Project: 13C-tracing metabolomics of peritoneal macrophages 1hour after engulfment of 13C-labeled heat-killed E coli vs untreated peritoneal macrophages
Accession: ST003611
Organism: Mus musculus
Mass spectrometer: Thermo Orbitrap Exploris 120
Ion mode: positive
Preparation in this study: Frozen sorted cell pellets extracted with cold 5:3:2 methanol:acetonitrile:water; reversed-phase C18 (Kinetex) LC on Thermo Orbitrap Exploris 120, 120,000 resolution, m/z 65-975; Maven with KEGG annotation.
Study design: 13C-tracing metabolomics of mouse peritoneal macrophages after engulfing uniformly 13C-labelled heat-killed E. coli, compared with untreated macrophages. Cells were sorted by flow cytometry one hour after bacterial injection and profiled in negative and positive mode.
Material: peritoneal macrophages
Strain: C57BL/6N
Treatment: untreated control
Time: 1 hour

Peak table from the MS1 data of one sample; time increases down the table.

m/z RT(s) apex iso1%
133.975 230 2.4e5 -
150.014 230 2.4e5 -
255.939 230 1.8e5 -
252.401 230 1.7e5 -
364.797 230 1.5e5 -
125.530 230 1.0e6 -
178.991 230 9.5e5 -
310.162 230 5.2e5 -
89.011 230 4.9e5 -
300.921 230 3.8e5 -
247.943 230 3.4e5 -
176.013 230 2.9e5 -
481.982 230 2.7e5 -
316.891 230 2.5e5 -
405.824 230 1.9e5 -
163.965 230 1.8e5 -
91.006 230 1.7e5 -
97.969 230 5.7e5 -
150.996 230 5.2e5 -
191.001 230 4.4e5 -
115.979 230 3.2e5 -
193.504 230 3.1e5 -
154.996 230 3.1e5 -
199.949 230 3.0e5 -
202.509 230 2.0e5 -
132.978 230 1.9e5 -
214.004 230 1.8e5 -
150.988 230 1.7e5 -
166.991 231 4.1e5 -
69.495 231 3.0e5 -
290.913 231 2.2e5 -
249.957 231 2.1e5 -
119.536 231 2.4e5 -
172.991 231 2.3e5 -
193.989 231 1.9e5 -
125.964 231 5.2e5 -
127.972 231 4.1e5 -
196.994 231 3.7e5 -
133.975 231 2.9e5 -
199.029 231 2.9e5 -
138.980 231 2.8e5 -
112.021 231 2.6e5 -
234.957 231 2.4e5 -
249.939 231 2.3e5 -
139.018 231 2.1e5 -
117.026 231 1.9e5 -
138.982 231 1.5e5 -
326.937 231 1.3e5 -
181.996 231 6.0e5 -
203.081 231 4.8e5 -
109.516 231 2.5e5 -
486.961 231 2.0e5 -
130.159 231 1.9e5 -
74.097 231 1.9e5 -
170.488 231 1.9e5 -
224.465 231 1.8e5 -
169.997 231 1.0e5 -
105.016 232 8.7e5 -
329.919 232 2.4e5 -
123.040 232 2.3e5 -
105.520 232 1.8e5 -
83.038 232 1.8e5 -
235.960 232 1.6e5 -
137.483 232 1.4e5 -
113.519 232 1.6e5 -
123.964 232 1.5e5 -
228.008 232 1.3e5 -
296.966 232 9.7e4 -
91.505 232 7.3e5 -
524.371 232 3.8e5 -
91.009 232 2.6e5 -
121.966 232 1.9e5 -
154.486 232 1.6e5 -
193.930 232 1.6e5 -
138.480 233 7.3e5 -
252.401 233 1.8e5 -
132.004 233 1.5e5 -
133.927 233 8.1e4 -
233.470 233 1.6e5 -
102.010 233 1.2e5 -
102.533 233 1.0e5 -
98.016 233 3.2e5 -
426.218 233 1.6e5 -
173.960 233 1.2e5 -
208.021 233 1.2e5 -
185.023 233 1.1e5 -
201.973 233 8.1e4 -
287.894 233 7.7e4 -
168.484 234 1.1e5 -
364.797 234 1.0e5 -
93.004 234 1.6e5 -
404.816 234 1.0e5 -
126.030 234 7.7e4 -
142.967 234 7.3e4 -
133.975 234 2.0e5 -
69.994 234 1.6e5 -
97.992 234 9.5e4 -
119.515 234 9.4e4 -
165.994 234 7.7e4 -
169.006 234 7.0e4 -
